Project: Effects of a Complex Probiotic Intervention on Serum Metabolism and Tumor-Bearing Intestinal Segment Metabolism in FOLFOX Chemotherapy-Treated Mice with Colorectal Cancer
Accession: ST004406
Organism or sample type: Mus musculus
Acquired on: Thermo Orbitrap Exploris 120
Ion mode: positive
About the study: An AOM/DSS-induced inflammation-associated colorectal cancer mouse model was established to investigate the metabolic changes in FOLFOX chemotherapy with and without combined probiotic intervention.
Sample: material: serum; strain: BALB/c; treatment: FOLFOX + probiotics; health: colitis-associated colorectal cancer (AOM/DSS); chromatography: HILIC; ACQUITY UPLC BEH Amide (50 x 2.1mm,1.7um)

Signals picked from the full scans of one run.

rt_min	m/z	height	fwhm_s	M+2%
0.43	100.076	4.9e5	9	-
0.43	684.203	4.1e5	11	-
0.43	149.071	2.5e5	5	-
0.43	176.071	2.1e5	6	-
0.44	990.703	3.0e6	2	-
0.44	281.175	1.6e6	2	-
0.44	803.608	1.6e6	5	-
0.44	783.641	1.6e6	6	-
0.44	466.176	1.2e6	2	-
0.44	86.096	1.0e6	7	-
0.44	833.654	9.7e5	6	-
0.44	145.076	6.4e5	4	-
0.44	554.406	6.2e5	3	-
0.44	81.066	2.2e5	5	-
0.46	738.529	2.9e6	3	-
0.46	90.067	2.2e6	3	-
0.46	89.060	2.1e6	3	-
0.46	757.624	1.7e6	8	-
0.46	78.287	1.7e6	8	-
0.46	233.079	1.5e6	3	-
0.46	799.671	1.4e6	8	-
0.46	212.149	1.3e6	3	-
0.46	717.592	1.3e6	7	-
0.46	170.071	1.1e6	7	-
0.46	133.086	9.6e5	4	-
0.46	675.544	7.9e5	7	-
0.46	122.081	6.3e5	12	-
0.46	89.738	6.0e5	7	-
0.46	77.951	3.7e5	5	-
0.46	81.290	3.6e5	7	-
0.46	89.849	2.7e5	5	-
0.47	256.175	2.3e6	3	-
0.47	253.143	1.4e6	3	-
0.47	261.131	1.4e6	3	-
0.47	173.078	9.9e5	3	-
0.47	277.105	8.4e5	3	-
0.47	168.123	8.0e5	3	-
0.47	787.658	7.4e5	3	-
0.47	426.358	6.8e5	8	-
0.47	755.612	6.7e5	7	-
0.47	581.240	6.6e5	4	-
0.47	90.186	4.9e5	7	-
0.47	118.086	4.0e5	9	-
0.47	149.023	3.8e5	12	-
0.47	1130.872	3.1e5	3	-
0.48	300.202	3.1e6	3	-
0.48	87.512	2.2e6	5	-
0.48	316.176	2.2e6	3	-
0.48	725.560	1.4e6	7	-
0.48	378.322	1.3e6	3	-
0.48	200.145	8.2e5	5	-
0.48	727.577	7.3e5	5	-
0.48	760.514	7.2e5	5	-
0.48	83.060	7.0e5	13	-
0.48	451.164	6.0e5	5	-
0.48	90.410	5.8e5	7	-
0.48	129.055	5.8e5	3	-
0.48	822.593	5.2e5	4	-
0.48	305.157	4.7e5	3	-
0.48	610.185	4.1e5	12	-
0.48	288.253	3.6e5	5	-
0.48	90.521	3.2e5	5	-
0.48	99.055	3.0e5	4	-
0.49	89.731	1.6e6	5	-
0.49	733.616	1.2e6	7	-
0.49	245.059	9.4e5	4	-
0.49	280.263	7.2e5	3	-
0.50	86.953	2.4e6	5	-
0.50	786.527	1.1e6	5	-
0.50	839.528	9.5e5	4	-
0.50	185.128	8.9e5	3	-
0.50	855.501	8.3e5	3	-
0.50	758.481	7.9e5	8	-
0.50	392.337	5.1e5	3	-
0.50	365.157	4.4e5	4	-
0.50	372.259	3.9e5	3	-
0.50	140.118	3.6e5	5	-
0.51	348.311	1.7e6	3	-
0.51	350.290	1.6e6	3	-
0.51	371.228	1.4e6	3	-
0.51	787.509	4.4e5	5	-
0.51	130.086	4.0e5	10	-
0.51	84.733	3.2e5	5	-
0.52	87.512	3.0e6	5	-
0.52	900.684	2.6e6	3	-
0.52	84.397	2.4e6	7	-
0.52	111.055	1.4e6	5	-
0.52	125.071	1.3e6	10	-
0.52	716.566	1.2e6	3	-
0.52	744.553	9.6e5	3	-
0.52	140.002	7.2e5	7	-
0.52	760.494	6.3e5	5	-
0.52	764.521	4.9e5	3	-
0.52	416.286	3.7e5	3	-
0.52	177.066	3.5e5	4	-
0.52	734.611	3.4e5	4	-
0.52	165.051	2.8e5	6	-
0.52	81.619	2.7e5	6	-
0.53	880.715	2.7e6	3	-
0.53	894.694	2.5e6	3	-
0.53	582.458	2.0e6	3	-
0.53	87.063	2.0e6	7	-
0.53	918.693	1.3e6	3	-
0.53	86.060	1.1e6	3	-
0.53	153.066	1.1e6	3	-
0.53	842.605	9.6e5	3	-
0.54	90.957	3.2e6	2	-
0.54	88.290	2.0e6	3	-
0.54	767.614	1.7e6	2	-
0.55	520.333	3.0e6	5	-
0.55	85.175	2.9e6	3	-
0.55	88.066	8.3e5	3	-
0.56	811.525	2.8e6	2	-
0.56	91.177	2.2e6	3	-
0.56	202.653	1.3e6	3	-
0.56	91.288	1.2e6	3	-
0.58	842.664	2.1e6	3	-
0.58	802.669	2.0e6	7	-
0.58	783.497	1.8e6	3	-
0.58	201.645	1.7e6	4	-
0.58	88.510	1.6e6	3	-
0.58	89.395	8.5e5	3	-
0.58	195.644	8.5e5	3	-
0.59	90.403	2.2e6	3	-
0.60	87.736	2.8e6	6	-
0.61	718.574	2.7e6	7	-
0.61	794.566	2.2e6	4	-
0.61	85.843	2.0e6	4	-
0.61	828.612	1.9e6	5	-
0.61	784.078	1.4e6	3	-
0.61	82.957	8.5e5	3	-
0.62	764.525	2.6e6	5	-
0.62	189.645	2.3e6	4	-
0.62	726.539	2.1e6	7	-
0.62	766.535	1.5e6	5	-
0.62	189.767	1.4e6	3	-
0.62	190.148	1.3e6	3	-
0.62	84.062	1.3e6	5	-
0.62	196.652	1.1e6	4	-
0.62	85.955	9.7e5	4	-
0.62	88.503	9.0e5	3	-
0.62	193.098	8.3e5	3	-
0.62	652.409	8.3e5	10	-
0.62	84.844	7.3e5	3	-
0.62	754.534	7.3e5	5	-
0.63	700.527	2.4e6	5	-
0.63	740.520	2.0e6	5	-
0.63	608.387	1.3e6	9	-
0.63	81.842	1.2e6	3	-
0.63	716.558	1.1e6	5	-
0.63	81.395	1.0e6	3	-
0.63	302.305	9.3e5	6	-
0.64	720.554	3.0e6	4	-
0.64	564.360	1.5e6	15	-
0.64	772.530	1.1e6	7	-
0.65	702.539	2.1e6	7	-
0.65	521.338	6.5e5	8	-
0.65	433.284	6.4e5	9	-
0.65	409.183	4.3e5	5	-
0.66	86.096	3.1e6	3	-
0.66	716.524	2.9e6	5	-
0.66	86.060	2.5e6	3	-
0.66	111.055	2.0e6	3	-
0.66	309.110	2.0e6	7	-
0.66	742.536	1.3e6	5	-
0.66	398.762	1.0e6	3	-
0.66	99.092	8.2e5	21	-
0.66	453.210	6.7e5	4	-
0.66	270.316	6.2e5	3	-
0.66	168.065	5.1e5	8	-
0.66	100.029	4.4e5	2	-
0.66	272.295	4.2e5	3	-
0.67	529.530	2.5e6	3	-
0.67	150.058	2.0e6	5	-
0.67	573.556	1.9e6	3	-
0.67	718.538	1.9e6	6	-
0.67	258.279	1.4e6	3	-
0.67	826.598	1.3e6	6	-
0.67	822.560	9.6e5	5	-
0.67	90.091	7.4e5	44	-
0.67	701.563	7.3e5	5	-
0.67	839.637	5.6e5	3	-
0.67	774.638	5.2e5	7	-
0.67	266.186	5.0e5	9	-
0.67	78.175	4.8e5	9	-
0.67	72.081	4.5e5	34	-
0.67	208.154	3.7e5	4	-
0.67	92.845	3.3e5	5	-
0.67	78.287	2.4e5	7	-
0.67	172.040	2.0e5	3	-
0.67	256.264	2.0e5	3	-
0.69	759.645	1.4e6	3	-
0.69	617.584	8.6e5	3	-
0.69	83.060	8.4e5	43	-
0.69	99.055	6.5e5	19	-
0.69	146.060	6.2e5	27	-
0.69	689.559	5.0e5	7	-
0.69	429.373	4.4e5	10	-
0.69	830.566	4.2e5	10	-
0.69	192.159	2.6e5	11	-
